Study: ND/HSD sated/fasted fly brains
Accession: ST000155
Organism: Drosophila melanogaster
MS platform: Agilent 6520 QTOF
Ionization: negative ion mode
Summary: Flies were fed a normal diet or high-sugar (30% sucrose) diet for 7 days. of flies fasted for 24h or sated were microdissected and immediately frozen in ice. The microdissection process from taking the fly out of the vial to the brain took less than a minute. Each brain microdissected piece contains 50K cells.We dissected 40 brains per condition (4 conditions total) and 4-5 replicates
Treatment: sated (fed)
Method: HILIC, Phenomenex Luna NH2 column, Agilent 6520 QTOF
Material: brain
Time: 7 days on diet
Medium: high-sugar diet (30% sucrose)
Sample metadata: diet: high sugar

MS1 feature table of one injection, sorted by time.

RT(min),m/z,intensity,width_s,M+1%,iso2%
27.97,283.266,1.0e3,16,-,-
27.97,209.933,9.1e2,9,-,-
27.97,196.907,7.8e2,9,-,-
27.97,797.456,7.6e2,58,-,-
27.99,580.814,1.5e3,44,-,-
27.99,311.905,1.3e3,52,-,-
27.99,364.889,1.2e3,78,-,-
27.99,314.904,1.0e3,7,-,-
27.99,353.857,9.0e2,12,-,-
27.99,208.071,8.7e2,10,-,-
27.99,366.890,6.7e2,14,-,-
28.00,150.939,7.2e2,12,-,-
28.00,640.777,6.5e2,43,-,-
28.02,134.974,7.6e2,25,-,-
28.04,811.965,6.8e2,17,-,-
28.04,478.844,6.3e2,8,-,-
28.05,477.838,1.1e3,11,-,-
28.05,697.467,9.6e2,49,-,-
28.05,417.076,6.7e2,12,-,-
28.07,723.982,2.1e3,157,-,-
28.07,710.472,1.9e3,63,65,-
28.09,354.858,1.0e3,21,-,-
28.09,174.059,7.3e2,38,-,-
28.09,177.041,7.0e2,8,-,-
28.10,551.818,7.9e2,47,-,-
28.12,432.833,8.3e2,38,-,-
28.12,77.041,7.5e2,33,-,-
28.12,798.463,6.5e2,45,-,-
28.15,697.966,7.3e2,38,-,-
28.15,630.795,7.0e2,66,-,-
28.17,810.965,9.3e2,55,-,-
28.17,734.772,8.7e2,24,-,-
28.19,194.938,2.0e3,46,-,-
28.19,415.874,1.8e3,53,-,-
28.19,596.804,1.2e3,32,-,-
28.19,171.139,1.2e3,55,-,-
28.19,196.904,1.1e3,14,-,-
28.19,314.905,1.1e3,5,-,-
28.19,595.789,1.0e3,11,-,-
28.19,353.853,1.0e3,7,-,-
28.19,431.831,8.1e2,18,-,-
28.19,658.794,7.6e2,14,-,-
28.19,613.785,7.2e2,53,-,-
28.19,276.931,6.9e2,14,-,-
28.19,293.181,6.6e2,11,-,-
28.19,711.983,6.4e2,19,-,-
28.20,724.487,1.6e3,30,64,-
28.20,413.871,1.5e3,29,-,-
28.20,371.870,1.1e3,47,-,-
28.20,137.936,9.7e2,55,-,-
28.20,176.932,9.5e2,41,-,-
28.20,152.932,8.8e2,30,-,-
28.20,313.908,7.3e2,23,-,-
28.20,797.958,7.3e2,61,-,-
28.20,141.018,6.6e2,14,-,-
28.20,672.751,6.3e2,91,-,-
28.22,458.831,2.1e3,206,-,-
28.22,192.903,2.0e3,36,-,-
28.22,579.815,2.0e3,64,-,-
28.22,638.783,1.6e3,80,-,-
28.22,259.921,1.5e3,53,-,-
28.22,287.912,1.2e3,72,-,-
28.22,468.239,1.1e3,17,37,-
28.22,810.462,1.1e3,59,-,-
28.22,291.086,1.1e3,36,-,-
28.22,155.061,9.2e2,42,-,-
28.22,270.933,8.7e2,9,-,-
28.22,98.952,8.0e2,18,-,-
28.22,379.909,7.6e2,69,-,-
28.22,760.768,7.4e2,48,-,-
28.22,337.062,6.7e2,48,-,-
28.24,176.045,1.9e3,36,-,-
28.24,214.913,1.7e3,47,-,-
28.24,285.046,1.3e3,9,-,-
28.24,150.935,1.2e3,27,-,-
28.24,143.108,1.2e3,30,-,-
28.24,330.914,1.1e3,80,-,-
28.24,283.265,1.1e3,36,-,-
28.24,134.972,9.6e2,11,-,-
28.24,265.148,8.5e2,21,-,-
28.24,177.041,7.2e2,16,-,-
28.24,366.889,6.9e2,33,-,-
28.25,192.905,1.8e3,9,-,-
28.25,710.975,1.7e3,54,-,-
28.25,413.824,1.3e3,21,-,-
28.25,150.938,1.1e3,11,-,-
28.25,138.937,1.1e3,20,-,-
28.25,253.019,1.0e3,19,-,-
28.25,293.177,8.8e2,28,-,-
28.25,289.908,7.4e2,16,-,-
28.25,117.000,7.2e2,22,-,-
28.25,254.905,7.2e2,20,-,-
28.25,199.171,6.3e2,45,-,-
28.27,260.919,1.2e3,11,-,-
28.27,560.807,1.0e3,34,-,-
28.27,356.996,9.2e2,6,-,-
28.27,247.048,7.3e2,5,-,-
28.29,380.905,1.4e3,68,-,-
28.29,276.880,7.0e2,11,-,-
28.29,381.907,6.4e2,40,-,-
28.32,233.048,8.9e2,5,-,-
28.32,709.960,7.4e2,46,-,-
28.32,434.973,7.4e2,40,-,-
28.32,209.069,7.3e2,22,-,-
28.34,374.853,7.4e2,29,-,-
28.35,596.812,1.1e3,13,43,-
28.35,225.011,8.6e2,8,-,-
28.37,353.854,7.1e2,10,-,-
28.39,501.836,1.1e3,12,-,-
28.39,353.859,8.9e2,34,-,-
28.39,811.471,8.5e2,33,66,-
28.39,254.909,8.0e2,13,-,-
28.39,459.828,6.4e2,24,-,-
28.40,291.089,1.2e3,8,-,-
28.40,186.975,1.1e3,35,-,-
28.40,114.927,1.1e3,24,-,-
28.40,339.898,8.6e2,33,-,-
28.40,313.905,7.2e2,31,-,-
28.40,469.248,6.4e2,29,-,-
28.42,177.045,8.2e2,9,-,-
28.42,209.937,6.8e2,19,-,-
28.44,318.888,1.8e3,91,-,-
28.44,657.792,1.1e3,37,-,-
28.44,233.045,9.1e2,9,-,-
28.44,199.171,8.4e2,32,-,-
28.44,400.858,7.1e2,29,-,-
28.44,516.812,6.5e2,12,-,-
28.45,553.818,9.7e2,25,-,-
28.47,880.019,1.3e3,14,-,-
28.47,285.049,1.1e3,40,-,-
28.47,260.918,9.5e2,16,-,-
28.47,115.077,8.4e2,41,-,-
28.47,595.796,7.8e2,11,-,-
28.47,604.809,6.5e2,9,-,-
28.49,354.855,1.1e3,13,-,-
28.49,371.867,1.0e3,14,-,-
28.49,724.982,8.2e2,21,-,-
28.52,358.880,1.0e3,41,-,-
28.55,234.924,2.0e3,14,-,-
28.55,1000.924,1.6e3,42,-,-
28.55,441.872,1.5e3,28,-,-
28.55,173.078,7.7e2,8,-,-
28.55,332.911,6.9e2,26,-,-
28.57,596.800,7.9e2,6,-,-
28.57,193.053,7.0e2,48,-,-
28.59,371.871,6.7e2,28,-,-
28.60,94.981,6.7e2,61,-,-
28.62,442.869,7.9e2,38,-,-
28.62,374.853,7.1e2,16,-,-
28.64,177.041,7.2e2,19,-,-
28.65,176.046,1.6e3,18,-,-
28.65,314.903,9.1e2,16,-,-
28.65,265.146,7.4e2,6,-,-
28.65,137.938,6.5e2,13,-,-
28.67,150.940,8.1e2,13,-,-
28.67,797.449,7.9e2,8,-,-
28.69,655.789,8.9e2,12,-,-
28.70,594.775,1.4e3,89,-,-
28.70,260.922,8.6e2,19,-,-
28.72,413.873,1.2e3,8,-,-
28.72,984.004,8.0e2,14,-,-
28.72,209.933,7.1e2,19,-,-
28.74,173.077,8.3e2,30,-,-
28.74,371.865,7.8e2,18,-,-
28.74,196.906,7.4e2,16,-,-
28.75,208.072,1.0e3,11,-,-
28.75,354.855,7.6e2,29,-,-
28.75,249.018,7.1e2,11,-,-
28.75,459.828,6.8e2,16,-,-
28.75,291.086,6.6e2,9,-,-
28.77,330.914,9.6e2,16,-,-
28.79,379.907,7.4e2,36,-,-
28.80,724.991,8.4e2,37,-,-
28.89,210.923,1.9e3,12,-,-
28.90,722.476,6.9e2,48,-,-
28.99,380.907,1.1e3,30,-,-
28.99,810.962,8.3e2,23,-,-
29.02,248.973,1.5e3,18,-,-
29.04,413.823,6.5e2,8,-,-
29.05,413.877,1.2e3,25,-,-
29.07,274.883,1.3e3,7,-,-
29.07,519.852,1.2e3,7,-,-
29.07,358.876,7.2e2,10,-,-
29.09,259.923,7.5e2,10,-,-
29.10,579.816,1.5e3,106,-,-
29.10,638.785,1.1e3,22,-,-
29.10,317.075,7.3e2,15,-,-
29.10,356.997,6.3e2,11,-,-
29.12,639.784,7.3e2,50,-,-
29.12,553.822,7.1e2,8,-,-
29.12,811.467,7.1e2,65,-,-
29.14,193.055,7.3e2,17,-,-
29.14,984.006,6.6e2,9,-,-
29.17,196.903,7.3e2,15,-,-
29.19,417.075,7.1e2,13,-,-
29.20,415.872,1.3e3,21,-,-
29.20,283.263,8.4e2,11,-,-
29.20,233.046,7.4e2,6,-,-
29.20,356.992,6.7e2,7,-,-
29.22,259.920,9.6e2,5,-,-
29.22,171.136,8.4e2,7,-,-
29.22,317.070,7.5e2,12,-,-
29.22,657.788,6.8e2,7,-,-
29.25,186.974,1.1e3,5,-,-
29.27,356.997,8.6e2,7,-,-
29.29,212.910,6.8e2,10,-,-
29.30,259.922,1.1e3,12,-,-
29.32,234.922,2.1e3,47,-,-
29.32,697.467,8.4e2,57,70,-
29.32,265.150,8.1e2,18,-,-
29.32,195.032,6.5e2,15,-,-
29.32,354.857,6.4e2,15,-,-
29.34,490.801,9.4e2,43,-,-
29.35,638.783,1.3e3,57,-,-
29.35,150.935,1.1e3,47,-,-
29.35,254.908,8.1e2,9,-,-
29.35,1030.002,7.7e2,10,-,-
29.35,138.934,6.6e2,19,-,-
29.37,257.925,1.5e3,59,-,-
29.37,413.873,1.2e3,12,-,-
29.37,580.811,1.1e3,12,-,-
29.37,311.908,8.2e2,26,-,-
29.37,150.939,7.8e2,13,-,-
29.37,434.971,6.5e2,21,-,-
29.39,371.868,6.9e2,50,-,-
29.40,640.779,6.6e2,68,-,-
29.40,212.916,6.6e2,15,-,-
29.42,339.895,9.3e2,14,-,-
29.42,612.782,9.1e2,17,-,-
29.44,577.815,1.2e3,10,-,-
29.44,272.881,6.8e2,8,-,-
29.45,442.872,7.5e2,18,-,-
29.45,173.076,7.4e2,18,-,-
29.45,797.452,6.5e2,23,-,-
29.47,312.907,1.9e3,18,-,-
29.47,997.014,9.5e2,32,-,-
29.47,478.836,8.1e2,36,-,-
29.47,553.818,7.1e2,37,-,-
29.50,314.903,8.2e2,48,-,-
29.50,293.175,8.2e2,38,-,-
29.50,233.045,8.0e2,17,-,-
29.52,259.920,1.3e3,49,-,-
29.52,235.181,9.7e2,17,-,-
29.52,193.053,8.8e2,17,-,-
29.54,710.974,1.5e3,150,-,-
29.54,171.139,1.2e3,50,-,-
29.54,311.904,1.0e3,26,-,-
29.54,1034.989,7.2e2,45,-,-
29.54,173.078,7.0e2,10,-,-
29.54,724.983,6.9e2,22,-,-
29.55,174.060,6.7e2,31,-,-
29.57,114.926,8.3e2,46,-,-
29.59,120.037,7.7e2,16,-,-
29.60,312.905,1.8e3,19,-,-
29.60,657.793,7.5e2,66,-,-
29.62,173.075,7.4e2,11,-,-
29.64,710.969,1.2e3,16,51,-
29.64,442.871,7.5e2,8,-,-
29.64,622.821,6.6e2,38,-,-
29.65,399.860,7.7e2,15,-,-
29.65,199.168,7.4e2,7,-,-
29.67,259.922,9.7e2,13,-,-
29.67,441.872,9.4e2,33,-,-
29.67,353.856,7.2e2,18,-,-
29.67,595.785,6.9e2,39,-,-
29.69,416.873,1.1e3,50,-,-
29.70,330.919,8.6e2,9,-,-
29.70,314.898,7.5e2,9,-,-
29.70,434.969,6.3e2,27,-,-
29.72,413.822,8.6e2,9,-,-
29.74,490.804,7.2e2,6,-,-
29.75,194.903,8.7e2,11,-,-
29.77,435.083,1.5e3,15,39,-
29.77,186.973,1.0e3,40,-,-
29.77,560.805,7.8e2,61,-,-
29.79,234.922,1.7e3,24,-,-
29.79,143.108,1.6e3,46,-,-
29.79,417.074,9.0e2,20,-,-
29.79,596.815,7.7e2,8,-,-
29.79,722.975,7.3e2,24,-,-
29.80,380.906,1.3e3,35,-,-
29.80,655.793,7.2e2,12,-,-
29.80,152.931,7.0e2,14,-,-
29.80,682.795,6.5e2,7,-,-
29.82,724.988,6.9e2,34,-,-
29.84,439.877,1.1e3,8,-,-
29.84,209.069,7.5e2,46,-,-
29.84,287.914,7.2e2,11,-,-
29.84,227.203,6.4e2,17,-,-
29.84,209.935,6.4e2,31,-,-
29.84,354.853,6.3e2,30,-,-
29.85,272.882,6.8e2,12,-,-
29.87,399.862,8.2e2,40,-,-
29.89,193.052,9.0e2,16,-,-
29.90,413.874,1.0e3,16,-,-
29.92,233.924,1.9e3,28,-,-
29.92,724.486,1.1e3,80,-,-
29.94,173.079,8.4e2,22,-,-
29.94,265.150,8.3e2,19,-,-
29.94,137.936,8.0e2,55,-,-
29.94,287.911,7.5e2,12,-,-
29.94,537.802,7.3e2,12,-,-
29.94,312.983,6.5e2,15,-,-
29.95,194.938,1.7e3,51,-,-
29.95,330.918,1.2e3,19,-,-
29.95,214.914,1.1e3,33,-,-
29.95,196.905,9.2e2,41,-,-
29.95,260.919,8.9e2,108,-,-
29.95,553.820,7.3e2,10,-,-
29.95,371.872,7.0e2,6,-,-
29.97,490.800,7.6e2,22,-,-
29.97,379.910,6.9e2,25,-,-
29.99,311.909,9.9e2,22,-,-
29.99,330.914,9.8e2,7,-,-
29.99,520.843,8.9e2,12,-,-
29.99,501.837,7.9e2,50,-,-
29.99,212.917,7.7e2,11,-,-
29.99,134.973,6.4e2,32,-,-
30.00,233.043,9.6e2,19,-,-
30.00,722.473,7.5e2,26,-,-
30.00,797.457,7.0e2,38,-,-
30.02,177.038,9.3e2,29,-,-
30.02,247.047,8.1e2,9,-,-
30.02,354.857,7.6e2,49,-,-
30.04,312.906,2.1e3,40,-,-
30.04,235.182,1.2e3,27,-,-
30.10,143.107,1.1e3,11,-,-
30.20,709.954,7.0e2,25,-,-
30.22,209.936,6.5e2,11,-,-
30.24,234.922,1.5e3,5,-,-
30.24,285.100,1.4e3,15,-,-
30.24,94.981,6.5e2,34,-,-
30.25,956.973,1.6e3,67,-,-
30.25,552.816,1.3e3,8,42,-
30.25,458.827,1.1e3,9,-,-
30.25,174.062,6.6e2,9,-,-
30.27,413.861,1.1e3,12,-,-
30.27,314.899,7.4e2,5,-,-
30.30,212.913,6.5e2,15,-,-
30.32,233.926,1.6e3,11,-,-
30.32,186.975,1.1e3,19,-,-
30.32,415.874,1.1e3,25,-,-
30.32,983.995,1.0e3,63,-,-
30.32,711.474,9.3e2,30,-,-
30.32,117.001,7.1e2,4,-,-
30.34,143.109,1.1e3,18,-,-
30.34,174.058,8.5e2,24,-,-
30.34,810.458,6.4e2,9,123,-
30.35,138.937,7.9e2,43,-,-
30.35,254.905,6.4e2,13,-,-
30.37,194.939,1.6e3,17,-,-
30.37,520.846,1.1e3,18,-,-
30.37,177.041,1.0e3,22,-,-
30.37,214.914,1.0e3,14,-,-
30.37,247.048,9.1e2,14,-,-
30.37,442.869,8.5e2,18,-,-
30.37,265.150,7.1e2,12,-,-
30.39,176.045,2.1e3,43,-,-
30.39,1002.923,1.8e3,98,-,-
30.39,370.865,1.7e3,8,30,-
30.39,413.823,8.7e2,11,-,-
30.39,59.015,8.3e2,10,-,-
30.39,227.201,7.8e2,76,-,-
30.39,958.968,7.6e2,8,-,-
30.39,173.076,7.1e2,22,-,-
30.39,314.898,6.6e2,11,-,-
30.39,1034.993,6.4e2,10,-,-
30.40,318.888,1.6e3,53,23,-
30.40,285.097,1.5e3,17,-,-
30.40,691.976,1.1e3,24,-,-
30.40,150.936,1.0e3,14,-,-
30.40,233.044,1.0e3,14,-,-
30.40,413.877,8.9e2,5,-,-
30.40,287.910,8.6e2,18,-,-
30.40,176.932,8.4e2,9,-,-
30.40,276.931,7.0e2,8,-,-
30.40,141.016,6.5e2,22,-,-
30.40,272.882,6.4e2,20,-,-
30.42,156.947,2.1e3,18,-,-
30.42,723.479,2.1e3,33,-,-
30.42,293.891,1.4e3,27,-,-
30.42,165.019,1.3e3,7,-,-
30.42,594.775,1.0e3,31,-,-
30.42,560.800,6.5e2,9,-,-
30.44,274.881,1.6e3,60,-,-
30.45,234.923,2.0e3,57,-,-
30.45,1015.984,8.1e2,63,-,-
30.45,339.893,7.3e2,16,-,-
30.47,1002.915,1.3e3,14,-,-
30.60,196.904,8.5e2,14,-,-
30.60,294.893,7.0e2,6,-,-
30.64,253.022,8.2e2,5,-,-
30.64,374.853,6.6e2,13,-,-
30.65,194.903,7.8e2,13,-,-
30.67,413.823,6.7e2,7,-,-
30.69,380.905,1.1e3,42,34,-
30.69,311.907,7.8e2,71,-,-
30.69,399.865,7.2e2,49,-,-
30.69,265.148,6.3e2,30,-,-
30.70,156.946,1.9e3,34,-,-
